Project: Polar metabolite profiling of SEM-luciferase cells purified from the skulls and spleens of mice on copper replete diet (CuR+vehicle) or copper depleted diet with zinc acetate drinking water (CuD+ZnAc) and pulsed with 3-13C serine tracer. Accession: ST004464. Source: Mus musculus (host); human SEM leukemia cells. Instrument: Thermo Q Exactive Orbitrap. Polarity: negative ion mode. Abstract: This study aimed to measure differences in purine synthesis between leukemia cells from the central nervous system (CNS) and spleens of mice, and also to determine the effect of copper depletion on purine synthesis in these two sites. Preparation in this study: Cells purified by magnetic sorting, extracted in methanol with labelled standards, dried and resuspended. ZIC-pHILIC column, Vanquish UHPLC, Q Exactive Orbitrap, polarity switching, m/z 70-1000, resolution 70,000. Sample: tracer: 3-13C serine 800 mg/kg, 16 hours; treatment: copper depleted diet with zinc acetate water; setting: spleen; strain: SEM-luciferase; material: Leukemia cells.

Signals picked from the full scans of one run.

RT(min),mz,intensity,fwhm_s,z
3.85,228.997,7.2e6,64,-
3.85,154.997,5.6e6,52,-
3.87,394.945,2.0e7,87,-
3.87,257.873,5.3e6,43,-
3.87,173.007,4.5e6,95,-
3.87,192.979,3.4e6,45,-
3.89,304.979,1.1e7,101,-
3.89,261.996,6.9e6,71,-
3.89,208.974,5.6e6,77,-
3.89,394.759,4.3e6,13,-
3.89,325.185,3.7e6,15,-
3.91,171.015,8.5e6,100,-
3.91,259.971,5.8e6,64,-
3.91,126.986,3.9e6,72,-
3.93,151.981,8.7e6,7,-
3.93,134.007,5.9e6,106,-
3.93,197.983,3.7e6,23,-
3.93,88.107,3.4e6,36,-
3.97,396.971,4.3e7,10,-
3.97,382.966,3.1e6,14,-
3.99,256.974,4.6e6,87,-
4.01,201.021,5.1e6,48,-
4.01,188.984,4.8e6,99,-
4.01,228.008,3.2e6,93,-
4.03,110.991,1.1e8,7,-
4.03,140.982,2.5e7,44,1
4.03,153.993,8.4e6,79,-
4.03,206.990,5.6e6,78,-
4.03,170.992,4.0e6,18,-
4.03,91.717,3.5e6,50,-
4.04,394.988,1.8e7,94,-
4.04,308.991,1.1e7,94,-
4.04,185.969,9.3e6,48,-
4.04,394.752,4.3e6,8,-
4.06,397.965,4.6e7,95,-
4.06,87.885,3.2e7,13,-
4.06,398.957,8.3e6,33,-
4.06,395.179,5.0e6,45,-
4.08,87.883,2.0e7,8,-
4.10,394.758,3.8e6,15,-
4.12,196.979,6.8e7,101,2
4.14,155.993,2.7e7,97,-
4.14,197.977,7.4e6,74,-
4.14,184.023,4.3e6,104,-
4.16,229.016,3.2e6,15,-
4.18,257.996,2.6e7,46,1
4.18,258.094,6.5e6,33,-
4.20,260.993,3.5e7,90,-
4.20,87.885,2.8e7,10,-
4.20,394.924,4.5e6,15,-
4.20,258.008,4.1e6,10,-
4.22,169.988,3.3e6,26,-
4.26,394.993,2.2e7,89,-
4.26,138.992,4.1e6,16,-
4.27,169.992,2.1e8,56,-
4.27,138.020,3.5e7,61,-
4.27,175.010,9.2e6,33,-
4.27,162.002,8.1e6,102,-
4.27,154.004,3.4e6,6,-
4.29,276.988,4.8e7,87,-
4.35,791.002,7.3e6,51,-
4.35,278.984,5.2e6,45,-
4.35,321.986,5.1e6,60,-
4.37,307.990,9.4e7,100,-
4.37,398.968,6.5e6,44,-
4.37,795.941,6.1e6,36,-
4.37,87.995,5.9e6,55,-
4.37,124.987,3.8e6,10,-
4.39,394.939,2.5e7,95,-
4.39,151.981,1.1e7,41,-
4.41,306.968,5.9e6,16,-
4.41,198.002,5.0e6,16,-
4.41,261.991,4.0e6,10,-
4.43,394.966,3.4e9,97,1
4.43,790.943,9.3e8,69,1
4.43,110.991,1.3e8,7,-
4.43,87.885,3.6e7,18,-
4.43,98.743,6.0e6,92,-
4.43,395.176,4.3e6,15,-
4.45,87.997,1.1e7,69,-
4.45,277.996,8.3e6,21,-
4.45,88.105,4.0e6,66,-
4.45,218.990,3.9e6,35,-
4.45,220.974,3.3e6,22,-
4.47,226.010,3.9e6,36,-
4.49,87.885,3.3e7,7,-
4.49,794.940,2.3e7,56,-
4.49,395.001,7.8e6,52,-
4.49,212.984,7.4e6,101,-
4.49,154.985,6.4e6,10,-
4.49,197.983,3.2e6,26,-
4.50,153.997,5.2e8,107,-
4.50,396.961,2.7e8,97,-
4.50,308.982,6.4e7,106,1
4.50,261.975,1.0e7,22,-
4.50,156.996,3.3e6,9,-
4.50,168.046,3.1e6,35,-
4.52,262.984,3.9e6,7,-
4.54,257.873,5.4e6,13,-
4.54,236.969,5.0e6,97,-
4.56,110.991,1.3e8,7,-
4.56,227.005,2.6e7,105,-
4.56,260.969,6.6e6,23,-
4.56,214.987,6.3e6,8,-
4.56,258.096,5.2e6,9,-
4.56,394.760,3.8e6,22,-
4.56,120.999,3.3e6,20,-
4.58,232.986,3.7e6,24,-
4.58,124.987,3.4e6,9,-
4.60,272.003,9.3e6,44,-
4.60,138.992,3.4e6,6,-
4.62,110.991,1.0e8,10,-
4.62,228.013,2.8e7,36,1
4.64,269.040,1.1e7,17,-
4.64,339.201,4.0e6,20,-
4.66,812.925,1.3e7,45,-
4.68,137.105,6.0e6,17,-
4.70,416.948,6.8e6,95,-
4.70,311.169,4.4e6,46,-
4.70,101.024,4.4e6,15,-
4.70,395.001,4.4e6,64,-
4.70,128.036,4.0e6,18,-
4.70,181.992,4.0e6,33,-
4.72,325.185,5.6e6,69,-
4.74,178.992,2.1e7,27,-
4.74,124.994,6.2e6,29,-
4.74,813.927,5.4e6,28,-
4.77,110.991,5.7e7,5,-
4.81,257.869,3.2e6,15,-
4.93,151.981,4.6e6,22,-
4.95,87.885,1.2e7,16,-
4.95,814.922,3.4e6,13,-
4.98,153.993,3.6e6,17,-
5.08,427.941,3.9e6,55,-
5.24,87.885,7.9e6,7,-
5.24,89.025,6.0e6,38,-
5.25,758.971,1.0e7,83,1
5.27,177.041,8.9e6,22,1
5.27,112.988,3.6e6,5,-
5.33,141.020,3.2e6,15,-
5.39,129.020,3.6e7,9,-
5.39,99.009,1.2e7,8,-
5.41,112.988,1.4e7,7,-
5.43,85.030,4.5e6,12,-
5.45,169.992,4.8e7,19,-
5.45,99.009,1.4e7,7,-
5.45,586.994,9.9e6,51,-
5.45,87.885,7.9e6,15,-
5.45,330.048,4.1e6,10,-
5.47,129.020,4.2e7,15,-
5.47,142.999,2.7e7,27,-
5.49,102.020,3.6e6,23,-
5.51,191.020,1.4e7,36,-
5.51,111.009,1.3e7,28,1
5.53,173.009,3.5e7,26,1
5.53,233.031,2.0e7,31,-
5.53,147.030,1.1e7,27,1
5.53,190.036,8.8e6,28,-
5.54,85.030,5.2e6,17,-
5.54,347.027,4.4e6,22,-
5.60,99.009,1.2e7,10,-
5.60,154.015,3.3e6,51,-
5.68,153.997,1.1e8,28,1
5.68,362.994,2.2e7,53,-
5.68,330.048,1.9e7,3,-
5.68,391.034,1.7e7,30,-
5.68,275.014,1.6e7,85,-
5.68,409.044,7.8e6,19,-
5.68,364.053,5.9e6,5,-
5.68,390.038,4.5e6,23,-
5.68,139.990,3.4e6,7,-
5.68,346.043,3.2e6,5,-
5.78,363.998,3.2e6,63,1
5.80,426.938,2.0e7,16,1
5.87,122.086,3.3e6,22,-
5.95,138.986,2.9e7,19,-
5.97,169.992,1.4e7,10,-
5.97,87.885,3.8e6,12,-
5.99,141.017,3.3e6,38,-
6.07,75.009,7.5e6,5,-
6.09,128.036,5.8e6,51,-
6.11,89.025,4.3e6,37,1
6.11,275.022,3.3e6,10,1
6.15,75.009,8.6e6,7,-
6.15,128.036,5.8e6,61,-
6.15,101.025,4.0e6,9,1
6.16,391.034,9.9e6,20,1
6.20,119.035,3.3e6,10,-
6.24,364.992,1.5e8,15,1
6.26,321.002,5.7e6,13,1
6.26,119.035,4.0e6,7,-
6.28,274.001,1.8e7,9,1
6.28,333.020,9.2e6,16,-
6.28,123.999,5.8e6,30,1
6.28,230.011,5.3e6,7,1
6.28,101.025,5.3e6,58,-
6.28,289.030,4.5e6,16,1
6.30,305.033,8.5e6,14,1
6.30,181.992,7.7e6,22,-
6.30,461.076,7.4e6,18,1
6.30,303.037,7.3e6,20,1
6.30,383.048,6.0e6,36,1
6.30,138.002,3.9e6,23,-
6.30,201.041,3.4e6,38,1
6.32,261.062,1.5e8,16,1
6.32,105.019,4.6e7,13,1
6.32,191.020,3.9e7,41,1
6.32,129.020,3.8e7,65,1
6.32,99.009,5.5e6,21,-
6.32,219.032,4.9e6,10,1
6.32,242.029,3.5e6,9,1
6.32,243.051,3.4e6,21,-
6.32,375.075,3.3e6,13,1
6.32,245.039,3.2e6,174,-
6.34,171.030,2.7e7,18,1
6.34,190.094,8.1e6,14,-
6.34,85.030,3.2e6,46,-
6.38,111.009,7.3e6,35,1
6.38,112.988,3.9e6,31,-
6.40,323.063,1.3e7,22,1
6.41,259.046,7.2e6,28,-
6.41,198.990,6.5e6,65,-
6.41,209.031,4.8e6,71,1
6.45,147.030,1.7e7,63,-
6.51,153.997,4.9e7,46,1
6.51,325.185,1.6e7,57,1
6.51,311.170,1.4e7,53,1
6.51,138.986,1.3e7,15,-
6.51,339.201,9.1e6,53,1
6.51,255.234,5.0e6,59,1
6.51,297.154,3.9e6,46,1
6.53,199.983,3.8e6,65,-
6.78,94.981,1.1e7,28,-
6.78,138.986,5.7e6,5,-
6.80,363.039,7.8e6,34,-
6.84,195.051,1.1e7,28,1
6.84,355.053,5.4e6,37,-
6.88,337.059,8.5e6,23,1
6.88,339.075,3.5e6,28,1
6.92,163.025,1.2e8,36,1
6.92,165.041,4.5e7,36,1
6.92,173.010,3.5e7,45,1
6.92,103.004,3.0e7,10,-
6.92,320.999,7.5e6,21,1
6.94,307.049,5.3e7,27,1
6.94,335.044,4.7e7,23,1
6.94,306.052,1.3e7,27,-
6.94,334.047,1.1e7,23,-
6.94,138.986,8.4e6,17,-
6.94,381.049,3.2e6,17,-
6.96,94.981,1.1e7,10,-
6.97,135.030,2.4e8,34,1
6.97,279.054,5.3e7,32,1
6.97,278.057,1.4e7,31,-
6.97,309.064,1.1e7,32,1
6.97,327.058,3.6e6,35,1
6.99,365.994,4.0e6,25,1
7.01,106.996,5.4e6,59,-
7.11,181.072,3.4e6,15,1
7.19,115.004,8.5e6,7,-
7.21,289.996,1.2e7,16,1
7.21,128.036,4.2e6,7,-
7.30,115.004,2.5e7,7,-
7.30,96.970,1.1e7,12,-
7.30,309.047,1.1e7,14,1
7.30,339.058,5.5e6,21,1
7.32,281.052,7.1e6,13,1
7.32,289.038,3.6e6,12,1
7.34,291.036,9.4e6,13,1
7.34,136.033,6.6e6,7,-
7.34,319.049,4.6e6,21,1
7.38,337.042,4.4e6,18,-
7.38,92.928,3.4e6,39,-
7.48,175.017,3.1e6,20,-
7.49,145.061,3.4e6,30,-
7.55,255.048,1.7e7,11,1
7.55,233.078,3.9e6,13,-
7.57,145.021,1.3e7,25,-
7.59,115.004,5.4e7,17,1
7.59,144.007,3.7e6,33,-
7.61,145.015,1.7e9,26,1
7.61,180.991,2.2e7,25,1
7.61,214.997,5.9e6,28,-
7.61,71.014,4.1e6,14,-
7.61,161.009,3.9e6,38,-
7.63,87.009,1.3e7,28,1
7.63,197.808,4.4e6,15,-
7.63,105.019,3.8e6,48,-
7.63,175.017,3.3e6,30,-
7.69,182.010,5.3e6,51,1
7.69,162.840,5.3e6,10,-
7.69,160.842,5.1e6,11,-
7.69,195.811,3.2e6,10,-
7.72,163.074,4.4e6,13,-
7.72,183.007,3.6e6,41,-
7.74,87.009,1.3e7,8,-
7.74,278.999,5.0e6,11,-
7.74,231.051,4.7e6,14,1
7.74,71.014,3.2e6,8,-
7.76,208.986,2.1e7,45,1
7.76,99.009,7.2e6,52,-
7.78,226.997,9.2e7,14,1
7.78,142.999,3.8e7,36,1
7.78,135.030,1.9e7,21,-
7.78,175.017,9.2e6,10,-
7.80,165.041,2.9e8,10,1
7.80,129.020,2.6e7,14,-
7.80,98.967,5.6e6,7,-
7.80,311.063,5.3e6,7,1
7.82,338.079,6.3e6,9,-
7.84,339.075,2.2e7,9,1
7.84,96.970,1.8e7,15,-
7.84,365.054,6.2e6,15,1
7.84,94.981,3.4e6,5,-
7.84,563.951,3.3e6,15,1
7.86,349.059,9.9e6,17,1
7.86,334.077,7.0e6,26,-
7.86,331.073,5.0e6,28,1
7.86,226.013,4.9e6,51,-
7.88,98.967,5.9e6,9,-
7.88,402.015,3.3e6,10,1
7.92,168.013,4.1e7,10,1
7.92,255.993,1.5e7,12,1
7.92,128.036,6.2e6,43,-
7.92,432.026,5.5e6,14,1
7.93,153.997,2.5e7,17,-
7.93,265.057,6.1e6,16,-
7.93,212.003,4.7e6,12,1
7.93,249.026,4.6e6,21,-
7.95,339.059,3.7e6,29,1
8.01,94.981,8.9e6,17,-
8.01,232.984,3.9e6,15,1
8.01,435.079,3.6e6,18,1
8.03,257.982,1.0e7,23,-
8.03,245.031,1.0e7,15,-
8.09,375.039,1.5e7,8,1
8.09,393.050,3.5e6,6,-
8.09,607.939,3.3e6,6,-
8.11,191.020,4.4e7,29,1
8.11,367.053,3.2e7,16,1
8.11,374.043,7.9e6,66,-
8.11,71.014,4.5e6,5,-
8.13,119.035,4.2e6,10,-
8.15,124.008,3.6e7,13,-
8.17,391.034,7.6e6,12,-
8.17,101.025,7.6e6,17,-
8.17,322.022,6.1e6,13,-
8.17,570.999,4.2e6,20,-
8.18,115.004,2.1e8,7,-
8.18,300.040,2.3e7,12,-
8.20,178.032,1.0e7,33,-
8.22,175.025,1.0e10,10,-
8.26,175.031,4.1e7,34,-
8.28,176.020,5.4e6,33,-
8.28,86.001,4.0e6,24,-
8.28,393.014,3.5e6,14,-
8.34,175.025,1.0e10,8,1
8.34,115.004,2.4e8,13,1
8.34,174.018,3.1e7,39,-
8.36,351.058,3.6e8,30,1
8.36,87.009,4.3e7,22,-
8.36,71.014,9.0e6,26,-
8.36,212.999,4.2e6,30,-
8.38,175.033,6.0e7,33,-
8.38,174.961,1.8e7,6,-
8.40,175.018,7.2e7,17,-
8.40,175.035,2.8e7,33,-
8.40,113.025,1.7e7,34,-
8.40,85.030,4.1e6,62,-
8.42,175.019,6.8e7,16,-
8.42,373.040,4.9e7,36,-
8.43,375.004,3.2e6,28,-
8.45,115.004,2.0e8,15,-
8.45,211.002,1.3e7,34,-
8.45,389.014,5.2e6,18,-
8.47,174.964,1.9e7,16,-
8.47,175.042,9.5e6,24,-
8.47,175.002,8.3e6,9,-
8.47,175.053,7.9e6,20,-
8.49,87.009,3.9e7,11,-
8.49,175.050,6.4e6,21,-
8.51,175.039,1.1e7,30,-
8.53,174.961,1.1e7,8,-
8.55,175.088,1.9e7,9,-
8.55,175.042,8.0e6,9,-
8.59,99.009,8.9e6,52,-
8.61,359.044,4.9e7,52,-
8.61,358.047,1.3e7,52,-
8.61,174.964,1.1e7,17,-
8.61,501.217,3.3e6,16,-
8.63,277.057,1.1e7,33,-
8.63,321.047,3.2e6,26,-
8.64,127.004,2.5e7,36,1
8.64,665.120,1.6e7,11,1
8.64,112.988,1.1e7,39,-
8.64,71.014,4.6e6,6,-
8.66,156.023,1.3e8,11,2
8.66,489.086,2.5e7,13,1
8.66,128.036,8.0e6,15,-
8.66,681.099,6.0e6,13,1
